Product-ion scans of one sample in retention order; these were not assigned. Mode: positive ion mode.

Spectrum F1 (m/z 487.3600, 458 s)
487.3639, 100
485.2870, 3
434.4922, 1
388.8335, 1
305.1597, 17

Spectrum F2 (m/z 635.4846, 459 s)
635.4795, 33
560.7970, 20
380.0097, 13
379.7250, 22
379.2428, 43
324.3970, 16
323.3207, 5
323.2264, 100
313.2725, 48
231.2829, 9
176.8743, 9
121.0665, 20
83.0834, 72
56.9189, 4

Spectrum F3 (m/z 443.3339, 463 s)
443.3314, 100
362.4259, 1

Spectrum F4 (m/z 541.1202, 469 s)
541.1174, 100
343.1714, 18
133.0856, 31
89.5289, 9

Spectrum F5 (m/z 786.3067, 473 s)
383.0996, 37
355.0685, 87
341.0147, 100
307.1582, 57
281.0513, 96
266.9990, 49
253.0212, 35
252.9827, 57
223.0641, 50
193.0168, 85
157.1385, 28
101.0781, 38
73.0463, 28
59.0288, 23

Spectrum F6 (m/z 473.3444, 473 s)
473.3475, 100
468.7744, 1
468.7446, 8
399.4374, 1
305.1547, 18
190.8502, 2
190.8124, 22
186.2215, 16
126.9262, 9

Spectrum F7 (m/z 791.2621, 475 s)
791.2633, 100
786.7426, 1
761.9323, 1
699.4741, 1
561.3895, 2
521.8448, 1
521.3076, 3
511.3238, 2
482.2777, 1
446.9112, 1
437.2525, 2
343.0175, 1
281.0489, 5
86.0453, 1

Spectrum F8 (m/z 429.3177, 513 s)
429.3169, 100
383.6970, 18

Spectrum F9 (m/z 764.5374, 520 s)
764.5394, 35
102.0911, 100
101.0704, 7
60.0440, 31

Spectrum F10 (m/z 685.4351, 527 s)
685.4338, 100
60.0444, 12

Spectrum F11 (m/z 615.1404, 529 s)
615.1417, 100
357.6946, 3
285.0464, 11
269.9923, 7
268.9944, 15
223.0785, 2
89.0586, 13
74.0472, 15
73.0997, 3
73.0889, 3
73.0467, 81
45.0318, 9

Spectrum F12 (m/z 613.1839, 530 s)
613.1886, 69
418.0354, 64
416.0377, 14
403.9769, 15
402.9853, 11
358.0684, 100
357.0721, 54
356.0698, 95
289.0647, 16
284.0475, 19
282.0530, 11
222.0853, 16
221.0837, 36
147.0661, 22

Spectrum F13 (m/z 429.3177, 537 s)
429.3155, 100
397.1551, 8

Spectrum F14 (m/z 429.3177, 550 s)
429.3163, 100
338.6587, 52

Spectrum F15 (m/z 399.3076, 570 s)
399.3069, 100
397.1547, 21

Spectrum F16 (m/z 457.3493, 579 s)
457.3491, 100
353.2266, 22

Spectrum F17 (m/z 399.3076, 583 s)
399.3096, 79
353.3211, 4
353.2286, 100
241.0806, 7

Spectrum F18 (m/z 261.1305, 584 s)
261.1286, 100
128.5901, 11
46.3564, 7
46.3447, 17
41.5362, 3

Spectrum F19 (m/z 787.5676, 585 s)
787.5666, 16
742.4121, 5
729.4293, 4
574.4858, 6
320.3637, 3
103.0938, 33
102.1297, 4
102.0903, 100
102.0655, 15
61.0477, 11
60.0431, 22

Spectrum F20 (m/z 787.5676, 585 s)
729.5955, 4
719.2808, 4
700.7062, 18
647.4941, 4
586.6795, 11
407.4874, 5
102.0905, 78
88.0735, 5
60.0713, 4
60.0440, 100

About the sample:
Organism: Thapsia garganica
Preparation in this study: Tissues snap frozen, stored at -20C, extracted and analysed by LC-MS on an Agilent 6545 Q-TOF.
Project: Thapsia Chemical Defense
MassIVE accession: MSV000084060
